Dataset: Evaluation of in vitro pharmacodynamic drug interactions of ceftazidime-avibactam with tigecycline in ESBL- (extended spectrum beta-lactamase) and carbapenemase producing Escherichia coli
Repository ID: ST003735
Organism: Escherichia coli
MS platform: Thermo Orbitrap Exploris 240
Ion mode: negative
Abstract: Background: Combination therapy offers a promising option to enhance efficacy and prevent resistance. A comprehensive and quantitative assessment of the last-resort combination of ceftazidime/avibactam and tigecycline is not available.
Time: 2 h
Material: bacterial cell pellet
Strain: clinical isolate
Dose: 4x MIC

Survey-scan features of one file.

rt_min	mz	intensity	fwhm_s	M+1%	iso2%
1.55	255.124	1.0e6	5	-	-
1.55	759.517	5.6e5	6	39	-
1.55	196.063	4.6e5	6	-	-
1.55	266.116	3.3e5	6	-	-
1.55	169.052	3.3e5	4	-	-
1.55	705.470	3.2e5	4	35	-
1.55	264.100	3.0e5	6	-	-
1.55	80.055	2.8e5	3	-	-
1.55	238.085	2.5e5	6	-	-
1.55	771.518	2.0e5	6	53	-
1.55	279.160	1.9e5	6	-	-
1.55	255.100	1.7e5	8	-	-
1.55	787.548	1.3e5	8	-	-
1.55	174.042	1.3e5	6	-	-
1.55	249.153	1.3e5	6	-	-
1.55	141.092	1.2e5	8	-	-
1.55	777.595	1.2e5	4	-	-
1.55	203.058	1.0e5	7	-	-
1.55	313.239	8.9e4	7	-	-
1.56	200.999	7.4e5	3	-	-
1.56	210.079	5.5e5	4	-	-
1.56	665.439	5.4e5	4	39	-
1.56	185.083	3.9e5	5	-	-
1.56	183.068	3.7e5	6	-	-
1.56	170.047	3.6e5	3	-	-
1.56	182.047	3.4e5	6	-	-
1.56	173.047	3.4e5	6	-	-
1.56	155.036	3.1e5	5	-	-
1.56	251.105	2.7e5	7	-	-
1.56	161.047	2.6e5	7	-	-
1.56	187.063	2.6e5	7	-	-
1.56	159.031	2.4e5	3	-	-
1.56	164.047	2.3e5	3	-	-
1.56	72.993	2.0e5	15	-	-
1.56	224.094	1.8e5	7	-	-
1.56	201.078	1.5e5	7	-	-
1.56	87.009	1.5e5	22	-	-
1.56	158.036	1.5e5	6	-	-
1.56	197.083	1.5e5	7	-	-
1.56	227.069	1.4e5	6	-	-
1.56	257.116	1.4e5	12	-	-
1.56	185.058	1.4e5	7	-	-
1.56	195.068	1.3e5	9	-	-
1.57	269.139	1.8e6	3	14	-
1.57	69.009	1.6e6	3	-	-
1.57	108.020	1.6e6	3	-	-
1.57	99.020	1.4e6	3	-	-
1.57	114.936	1.3e6	4	-	-
1.57	65.999	1.1e6	3	-	-
1.57	845.657	6.6e5	4	42	-
1.57	730.539	6.0e5	3	37	-
1.57	116.935	5.2e5	3	-	-
1.57	117.021	4.5e5	4	-	-
1.57	95.025	4.1e5	6	-	-
1.57	273.134	3.8e5	4	-	-
1.57	93.009	3.6e5	6	-	-
1.57	98.025	3.4e5	9	-	-
1.57	285.134	3.1e5	3	-	-
1.57	763.512	3.1e5	4	42	-
1.57	327.164	2.7e5	3	-	-
1.57	137.036	2.4e5	7	-	-
1.57	96.009	2.3e5	3	-	-
1.57	135.020	2.3e5	7	-	-
1.57	75.009	2.0e5	4	-	-
1.57	239.970	1.8e5	6	-	-
1.57	85.004	1.7e5	6	-	-
1.57	256.192	1.6e5	4	-	-
1.57	74.025	1.5e5	11	-	-
1.57	235.098	1.4e5	5	-	-
1.57	299.161	1.3e5	3	-	-
1.58	112.986	1.9e6	2	-	-
1.58	200.093	1.6e6	3	9	-
1.58	434.760	1.4e6	2	-	-
1.58	76.500	1.4e6	2	-	-
1.58	123.902	1.4e6	3	-	-
1.58	459.206	1.3e6	3	-	-
1.58	85.030	1.3e6	3	-	-
1.58	377.164	1.1e6	2	-	-
1.58	147.947	1.1e6	3	-	-
1.58	285.126	1.1e6	2	-	-
1.58	181.018	1.1e6	2	-	-
1.58	266.074	1.0e6	3	28	-
1.58	251.059	1.0e6	3	-	-
1.58	421.753	1.0e6	3	36	-
1.58	844.510	9.6e5	2	37	-
1.58	728.523	9.6e5	3	45	-
1.58	420.744	9.4e5	3	51	-
1.58	634.445	8.6e5	3	37	-
1.58	435.252	8.4e5	2	-	-
1.58	227.129	8.4e5	3	-	-
1.58	495.273	7.6e5	2	-	-
1.58	216.994	7.1e5	2	-	-
1.58	700.490	7.1e5	3	-	-
1.58	169.087	6.5e5	4	-	-
1.58	409.236	6.4e5	2	-	-
1.58	351.185	5.8e5	2	-	-
1.58	870.525	4.9e5	2	-	-
1.58	248.080	4.8e5	2	-	-
1.58	79.615	4.8e5	4	-	-
1.58	455.242	4.4e5	2	-	-
1.58	674.476	4.4e5	3	-	-
1.58	257.139	3.8e5	3	-	-
1.58	206.960	3.8e5	2	-	-
1.58	149.945	3.7e5	3	-	-
1.58	76.611	3.7e5	2	-	-
1.58	201.150	3.5e5	3	-	-
1.58	125.899	3.3e5	3	-	-
1.58	155.071	3.2e5	2	-	-
1.58	103.957	3.2e5	2	-	-
1.58	215.129	3.1e5	3	-	-
1.58	229.144	3.0e5	3	-	-
1.58	187.098	2.8e5	4	-	-
1.58	243.124	2.6e5	4	-	-
1.58	101.024	2.6e5	8	-	-
1.58	267.091	2.6e5	4	-	-
1.58	183.139	2.5e5	5	-	-
1.58	211.134	2.5e5	3	-	-
1.58	241.030	2.3e5	2	-	-
1.58	632.429	2.3e5	2	-	-
1.58	218.991	2.2e5	2	-	-
1.58	676.491	2.2e5	2	-	-
1.58	243.160	2.2e5	4	-	-
1.58	143.071	2.1e5	7	-	-
1.58	704.486	2.0e5	2	-	-
1.58	245.139	1.9e5	4	-	-
1.58	241.108	1.8e5	2	-	-
1.58	167.038	1.8e5	3	-	-
1.58	241.084	1.6e5	11	-	-
1.58	267.100	1.5e5	8	-	-
1.58	225.150	1.3e5	10	-	-
1.58	193.087	1.3e5	3	-	-
1.59	177.092	1.9e6	2	-	-
1.59	173.118	1.3e6	3	12	-
1.59	212.835	1.1e6	2	-	-
1.59	169.098	1.1e6	2	-	-
1.59	194.974	1.0e6	3	-	-
1.59	187.134	9.9e5	2	-	-
1.59	228.161	9.2e5	2	-	-
1.59	214.833	9.1e5	2	-	-
1.59	259.109	8.2e5	2	-	-
1.59	371.117	8.2e5	2	-	-
1.59	183.103	7.8e5	2	-	-
1.59	325.120	7.4e5	2	-	-
1.59	163.077	7.0e5	2	-	-
1.59	157.087	6.9e5	3	-	-
1.59	199.109	6.2e5	2	-	-
1.59	277.123	5.0e5	2	-	-
1.59	196.972	4.8e5	4	-	-
1.59	275.140	4.4e5	3	-	-
1.59	125.900	4.1e5	4	-	-
1.59	199.098	3.8e5	3	-	-
1.59	356.104	3.6e5	2	-	-
1.59	159.103	3.2e5	4	-	-
1.59	480.310	2.2e5	3	-	-
1.59	201.113	2.1e5	6	-	-
1.59	127.077	1.7e5	6	-	-
1.59	127.897	1.5e5	2	-	-
1.59	584.272	1.4e5	8	-	-
1.61	101.061	1.7e6	23	5	-
1.61	464.278	1.4e6	4	24	-
1.61	223.798	1.0e6	3	-	-
1.61	221.801	8.6e5	3	-	-
1.61	225.796	5.1e5	3	-	-
1.61	233.093	4.3e5	3	-	-
1.61	214.145	2.2e5	3	-	-
1.61	476.278	1.0e5	3	-	-
1.62	87.045	5.2e5	14	-	-
1.62	153.067	9.9e4	3	-	-
1.62	214.074	9.7e4	7	-	-
1.63	424.247	5.2e5	7	21	-
1.63	136.892	1.5e5	9	-	-
1.63	319.130	8.8e4	4	-	-
1.63	199.007	8.7e4	4	-	-
1.64	134.895	4.9e5	11	-	-
1.64	238.109	1.5e5	6	-	-
1.64	412.319	9.7e4	4	-	-
1.65	285.113	1.8e5	3	-	-
1.65	185.083	1.7e5	4	-	-
1.65	136.863	1.2e5	3	-	-
1.66	200.094	1.4e5	3	-	-
1.66	196.071	8.0e4	5	-	-
1.66	164.047	8.0e4	11	-	-
1.66	191.094	7.7e4	9	-	-
1.67	93.035	3.2e5	4	-	-
1.67	65.999	1.4e5	4	-	-
1.68	186.114	1.8e5	9	-	-
1.69	163.040	9.7e5	5	-	-
1.69	109.041	9.4e5	4	-	-
1.69	145.052	6.0e5	4	-	-
1.69	132.057	5.9e5	4	-	-
1.69	107.036	5.5e5	4	-	-
1.69	124.052	5.4e5	4	-	-
1.69	107.045	4.5e5	4	-	-
1.69	130.041	4.2e5	4	-	-
1.69	120.057	4.0e5	4	-	-
1.69	148.052	2.9e5	4	-	-
1.69	133.052	2.9e5	4	-	-
1.69	118.041	2.8e5	4	-	-
1.69	121.052	2.6e5	4	-	-
1.69	123.057	2.5e5	4	-	-
1.69	147.068	2.5e5	4	-	-
1.69	136.052	2.2e5	4	-	-
1.69	131.036	2.1e5	3	-	-
1.69	110.036	2.1e5	7	-	-
1.69	150.067	2.1e5	4	-	-
1.69	134.036	2.1e5	4	-	-
1.69	91.055	1.8e5	6	-	-
1.69	107.038	8.0e4	3	-	-
1.70	112.017	4.1e5	3	-	-
1.71	245.029	4.5e5	3	-	-
1.71	261.003	1.4e5	3	-	-
1.71	193.023	1.3e5	4	-	-
1.71	160.936	1.1e5	21	-	-
1.71	133.992	1.1e5	6	-	-
1.71	208.919	9.3e4	4	-	-
1.71	328.169	8.1e4	39	-	-
1.71	396.216	7.9e4	6	-	-
1.72	61.018	2.2e6	19	-	-
1.72	136.863	2.2e5	4	-	-
1.74	109.041	1.3e6	3	-	-
1.74	107.036	9.3e5	3	-	-
1.74	91.030	8.8e5	3	-	-
1.74	145.052	7.5e5	3	-	-
1.74	132.057	7.0e5	3	-	-
1.74	107.045	6.4e5	3	-	-
1.74	124.052	5.8e5	5	-	-
1.74	171.068	5.8e5	3	-	-
1.74	159.068	4.9e5	3	-	-
1.74	133.052	4.6e5	3	-	-
1.74	130.041	4.5e5	3	-	-
1.74	120.057	4.4e5	3	-	-
1.74	157.052	4.2e5	3	-	-
1.74	92.025	4.2e5	4	-	-
1.74	118.041	3.9e5	3	-	-
1.74	148.052	3.3e5	3	-	-
1.74	65.999	2.9e5	3	-	-
1.74	147.068	2.8e5	3	-	-
1.74	105.046	2.8e5	3	-	-
1.74	198.079	2.8e5	3	-	-
1.74	150.067	2.5e5	4	-	-
1.74	136.052	2.5e5	5	-	-
1.74	173.083	2.4e5	3	-	-
1.74	123.056	2.3e5	5	-	-
1.74	122.036	2.1e5	3	-	-
1.74	144.057	2.0e5	4	-	-
1.74	96.057	2.0e5	6	-	-
1.74	134.036	1.9e5	5	-	-
1.74	134.072	1.6e5	8	-	-
1.74	116.026	1.5e5	8	-	-
1.74	66.010	1.4e5	4	-	-
1.74	95.025	1.4e5	6	-	-
1.74	104.026	1.4e5	5	-	-
1.74	146.073	1.3e5	4	-	-
1.74	114.936	9.6e4	3	-	-
1.74	121.041	8.6e4	7	-	-
1.74	108.020	8.0e4	14	-	-
1.76	136.863	2.0e5	4	-	-
1.76	180.034	1.8e5	4	-	-
1.76	285.146	1.3e5	6	-	-
1.77	133.052	2.7e5	3	-	-
1.77	194.906	2.4e5	44	-	-
1.77	159.068	2.2e5	3	-	-
1.77	131.036	1.9e5	3	-	-
1.77	329.153	1.4e5	36	-	-
1.79	155.874	2.7e5	4	-	-
1.79	157.872	8.7e4	3	-	-
1.80	129.056	2.3e6	5	6	-
1.81	181.018	9.5e4	4	-	-
1.82	233.105	2.4e5	6	15	-
1.85	132.868	9.4e5	9	-	-
1.85	271.166	1.7e5	8	-	-
1.86	136.863	2.7e5	4	-	-
1.86	145.052	2.5e5	2	-	-
1.86	130.041	1.9e5	2	-	-
1.86	157.052	1.8e5	2	-	-
1.86	131.036	1.6e5	3	-	-
1.86	159.068	1.5e5	2	-	-
1.86	66.010	1.3e5	4	-	-
1.86	67.030	1.3e5	2	-	-
1.86	122.036	1.2e5	2	-	-
1.86	105.046	1.1e5	2	-	-
1.87	171.012	3.0e5	4	-	-
1.87	267.092	1.5e5	6	-	-
1.88	203.035	1.4e6	2	10	-
1.88	141.017	1.2e6	38	-	-
1.88	134.866	2.8e5	108	-	-
1.88	100.934	1.3e5	7	-	-
1.88	166.051	1.1e5	8	-	-
1.89	134.865	5.7e5	110	-	-
1.89	202.027	3.1e5	4	12	-
1.89	136.863	2.9e5	4	-	-
1.89	214.145	9.0e4	8	-	-
1.89	130.944	8.7e4	7	-	-
1.90	253.217	7.5e5	97	-	-
1.90	286.912	9.5e4	34	-	-
1.91	106.041	1.9e6	3	-	-
1.91	208.935	2.4e5	36	-	-
1.91	210.932	9.9e4	34	-	-
1.93	254.221	1.5e5	71	-	-
1.94	155.002	4.9e5	12	-	-
1.94	378.217	4.0e5	8	-	-
1.94	405.236	3.3e5	8	19	-
1.95	342.240	7.0e5	7	19	-
1.95	380.214	1.2e5	9	21	-
1.95	145.052	1.1e5	6	-	-
1.96	186.079	1.8e5	3	-	-
1.96	159.068	1.4e5	4	-	-
1.96	225.089	1.0e5	3	-	-
1.96	198.079	1.0e5	4	-	-
1.97	61.018	2.2e6	4	-	-
1.97	132.868	8.8e5	18	-	-
1.97	136.863	2.4e5	11	-	-
1.97	378.162	1.3e5	30	-	-
1.97	379.221	7.7e4	8	-	-
1.98	376.165	4.4e5	32	-	-
1.98	171.832	3.7e5	44	-	-
1.98	146.966	2.5e5	11	-	-
1.98	182.922	8.1e4	23	-	-
1.99	167.837	1.0e6	25	-	-
1.99	147.012	9.6e4	5	-	-
1.99	99.009	8.6e4	11	-	-
2.00	61.018	2.0e6	3	-	-
2.01	340.188	5.8e5	33	-	-
2.04	404.187	8.9e4	31	-	-
2.06	61.018	2.1e6	25	-	-
2.07	171.068	1.7e5	7	-	-
2.07	203.940	1.5e5	22	-	-
2.07	194.974	9.7e4	5	-	-
2.08	118.041	1.5e5	3	-	-
2.08	159.068	1.1e5	6	-	-
2.08	123.057	1.1e5	11	-	-
2.08	293.055	8.6e4	5	-	-
2.08	147.068	8.6e4	3	-	-
2.08	320.074	8.1e4	5	-	-
2.10	167.837	9.9e5	4	-	-
2.10	169.834	9.4e5	43	-	-
2.10	403.184	4.0e5	31	-	-
2.10	172.830	1.4e5	33	-	-
2.10	194.856	1.3e5	25	-	-
2.10	173.829	1.3e5	41	-	-
2.11	341.191	1.0e5	32	-	-
2.12	145.052	2.5e5	2	-	-
2.12	131.036	1.1e5	5	-	-
2.13	180.924	2.1e5	52	-	-
2.15	167.837	9.5e5	14	-	-
2.15	417.200	3.1e5	8	22	-
2.15	354.204	3.0e5	7	18	-
2.15	170.833	2.8e5	33	-	-
2.15	390.181	2.7e5	7	22	33
2.16	124.992	2.0e5	4	-	-
2.16	179.038	1.3e5	61	-	-
2.17	121.030	1.2e5	49	-	-
2.17	196.853	9.9e4	26	-	-
2.17	355.188	7.8e4	40	-	-
2.18	356.172	2.6e5	39	-	-
2.18	105.046	8.6e4	5	-	-
2.18	136.052	8.5e4	5	-	-
2.18	122.036	7.7e4	5	-	-
2.19	65.015	8.1e5	4	-	-
2.19	132.057	2.0e5	8	-	-
2.19	130.041	1.4e5	6	-	-
2.19	148.052	1.1e5	5	-	-
2.21	165.023	9.6e4	7	-	-
2.22	168.836	1.8e5	33	-	-
2.23	126.953	4.8e5	4	-	-
2.23	232.925	1.3e5	39	-	-
2.24	146.966	4.7e5	23	-	-
2.25	115.040	8.5e5	6	5	-
2.28	132.868	9.9e5	4	-	-
2.28	136.863	2.7e5	14	-	-
2.30	65.015	7.0e5	6	-	-
2.30	110.036	8.5e4	6	-	-
2.31	61.018	2.0e6	4	-	-
2.31	107.036	2.4e5	5	-	-
2.31	197.043	2.1e5	8	-	-
2.31	133.052	1.3e5	6	-	-
2.31	65.999	9.5e4	8	-	-
2.31	148.052	8.0e4	4	-	-
2.32	233.944	8.3e4	8	-	-
2.33	134.047	1.5e6	8	5	-
2.33	231.946	1.7e5	8	-	-
2.33	233.104	1.2e5	8	-	-
2.36	243.171	3.6e5	10	12	-
2.36	131.071	2.4e5	24	9	-
2.37	82.954	1.1e6	2	-	-
2.37	132.868	8.0e5	9	-	-
2.37	329.085	1.8e5	6	12	-
2.38	255.233	1.8e6	13	-	-
2.38	302.066	4.9e5	5	11	32
2.39	84.951	1.6e6	2	-	-
2.39	66.010	1.3e5	3	-	-
2.39	147.068	9.5e4	2	-	-
2.40	186.079	1.6e5	2	-	-
2.40	159.068	1.3e5	2	-	-
2.40	198.079	1.0e5	2	-	-
2.40	172.063	8.9e4	2	-	-
2.41	350.051	2.1e5	7	-	-
2.41	121.030	2.0e5	19	-	-
2.41	352.048	8.7e4	7	-	-
2.41	218.009	8.5e4	6	-	-
